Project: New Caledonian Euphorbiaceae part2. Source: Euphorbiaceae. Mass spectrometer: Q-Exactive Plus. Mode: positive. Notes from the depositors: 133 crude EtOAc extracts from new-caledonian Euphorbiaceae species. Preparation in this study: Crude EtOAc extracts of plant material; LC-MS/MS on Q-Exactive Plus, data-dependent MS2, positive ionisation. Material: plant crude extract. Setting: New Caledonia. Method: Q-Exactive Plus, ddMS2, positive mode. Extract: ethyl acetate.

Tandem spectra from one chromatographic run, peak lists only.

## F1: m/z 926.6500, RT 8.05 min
[925.6432,999]
[926.6466,991]

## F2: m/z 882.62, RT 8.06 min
[881.6165,999]
[882.6196,933]

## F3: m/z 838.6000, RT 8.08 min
[837.5911,999]
[838.5947,887]

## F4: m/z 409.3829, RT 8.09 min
[95.0859,999]
[109.1014,784]
[137.1325,709]
[81.0704,568]
[121.1013,415]
[123.1170,386]
[229.1951,272]
[107.0858,271]
[149.1324,259]
[135.1169,243]
[163.1480,195]
[189.1638,185]
[69.0705,159]
[133.1012,159]

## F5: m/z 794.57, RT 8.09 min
[794.5682,999]
[64.1355,41]
[64.1392,15]

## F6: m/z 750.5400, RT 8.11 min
[750.5414,999]
[165.0914,8]

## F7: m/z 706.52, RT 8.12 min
[705.5127,999]
[706.5159,827]

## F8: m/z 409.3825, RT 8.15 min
[95.0859,999]
[109.1014,744]
[137.1325,615]
[81.0704,505]
[123.1170,414]
[121.1013,346]
[229.1951,253]
[107.0858,239]
[135.1168,224]
[149.1325,203]
[133.1012,164]
[163.1479,160]
[189.1638,156]
[83.0860,145]

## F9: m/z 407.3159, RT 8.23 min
[179.1067,999]
[161.0961,509]
[133.1013,505]
[107.0859,435]
[135.1170,228]
[93.0703,206]
[121.0650,130]
[95.0860,100]
[109.1016,100]
[81.0704,74]
[105.0703,72]
[123.1170,66]
[119.0857,57]
[121.1012,48]

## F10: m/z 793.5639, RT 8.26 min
[793.5603,999]
[95.0859,19]
[81.0703,19]
[109.1014,16]
[121.1011,15]
[107.0858,15]
[119.0857,15]
[93.0703,13]
[159.1171,10]
[147.1168,10]
[135.1170,10]
[105.0701,10]
[133.1008,7]
[69.0705,5]

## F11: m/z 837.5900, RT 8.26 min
[837.5864,999]
[81.0704,8]
[95.0860,8]

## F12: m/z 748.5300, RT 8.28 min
[748.5253,999]
[463.2506,43]
[464.2563,12]
[89.0602,11]
[351.2141,11]
